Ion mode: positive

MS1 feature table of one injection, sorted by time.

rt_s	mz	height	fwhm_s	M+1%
185	197.999	2.7e1	3	-
185	111.987	9.3e0	6	-
186	116.070	1.9e1	9	-
186	637.150	9.6e0	4	-
186	406.059	2.9e1	3	-
187	280.136	2.2e1	3	-
187	348.189	2.1e1	4	-
187	132.102	9.1e0	8	-
188	461.236	2.0e1	4	-
188	373.242	1.2e1	3	-
188	100.508	1.1e1	3	-
189	888.203	1.9e1	4	-
189	434.609	1.5e1	4	-
189	470.070	1.0e1	6	-
189	294.149	1.9e1	3	-
189	159.970	1.2e1	3	-
190	182.979	9.6e0	6	-
190	496.236	8.8e0	5	-
191	166.090	1.4e1	3	-
191	146.063	6.1e1	3	-
191	223.112	5.2e1	3	-
191	263.149	5.1e1	3	-
192	159.094	3.7e1	3	-
192	130.065	1.5e1	3	-
193	249.076	6.2e1	3	-
193	140.051	3.2e1	3	-
194	295.169	5.0e1	2	-
194	743.197	3.4e1	4	-
194	376.180	2.9e1	3	-
194	389.235	2.3e1	3	-
194	302.126	2.2e1	2	-
195	596.623	1.2e1	4	-
195	530.762	1.1e1	4	-
196	1191.242	2.0e1	3	-
196	186.958	3.0e1	8	-
197	946.235	1.4e1	4	-
198	374.233	6.4e1	3	-
198	171.067	5.1e1	3	-
198	513.071	4.1e1	3	-
199	383.103	5.3e1	2	-
199	115.971	8.8e0	6	-
199	128.954	4.5e1	8	-
199	111.982	1.3e1	14	-
200	100.510	9.0e0	3	-
200	145.938	9.2e0	7	-
201	604.184	3.7e1	2	-
201	227.168	2.9e1	3	-
201	263.147	5.6e1	3	-
201	731.184	2.4e1	2	-
202	581.153	6.1e1	4	-
202	661.104	2.3e1	2	-
202	916.237	2.0e1	3	-
202	190.051	1.9e1	3	-
203	524.744	4.9e1	4	-
203	435.185	1.9e1	3	-
203	743.205	4.8e1	5	-
204	335.117	1.7e1	4	-
204	114.974	1.5e1	9	-
204	110.021	1.1e1	3	-
204	116.073	9.1e0	3	-
204	341.146	5.4e1	2	-
204	319.136	2.8e1	4	-
205	111.020	3.0e1	28	-
205	339.114	2.1e1	4	-
206	128.956	4.4e1	10	-
206	503.221	2.7e1	3	-
206	419.221	8.1e0	3	-
206	343.112	1.0e1	3	-
207	149.079	1.5e1	3	-
207	171.990	1.0e1	3	-
208	423.236	1.0e1	3	-
208	158.004	1.9e1	4	-
209	141.960	4.1e1	7	-
209	398.041	2.4e1	3	-
209	344.198	1.8e1	6	-
210	583.168	4.8e1	3	-
210	473.275	4.3e1	4	-
211	130.969	5.7e1	83	-
211	186.962	2.9e1	4	-
211	115.966	1.0e1	9	-
211	316.229	1.5e1	4	-
212	339.114	1.4e1	4	-
212	488.281	1.2e1	5	-
213	703.211	5.8e1	2	-
213	370.213	1.6e1	3	-
213	392.200	1.5e1	4	-
213	117.091	6.0e1	2	-
213	127.077	5.1e1	3	-
214	279.139	6.2e1	3	-
214	458.110	1.7e1	4	-
214	1059.220	1.5e1	3	-
214	162.029	9.3e0	3	-
215	245.188	4.5e1	3	-
215	611.114	2.4e1	7	-
216	584.578	4.1e1	3	-
216	338.553	2.5e1	4	-
216	581.870	2.5e1	4	-
216	634.069	5.0e1	3	-
217	481.126	1.7e1	4	-
217	100.511	8.1e0	5	-
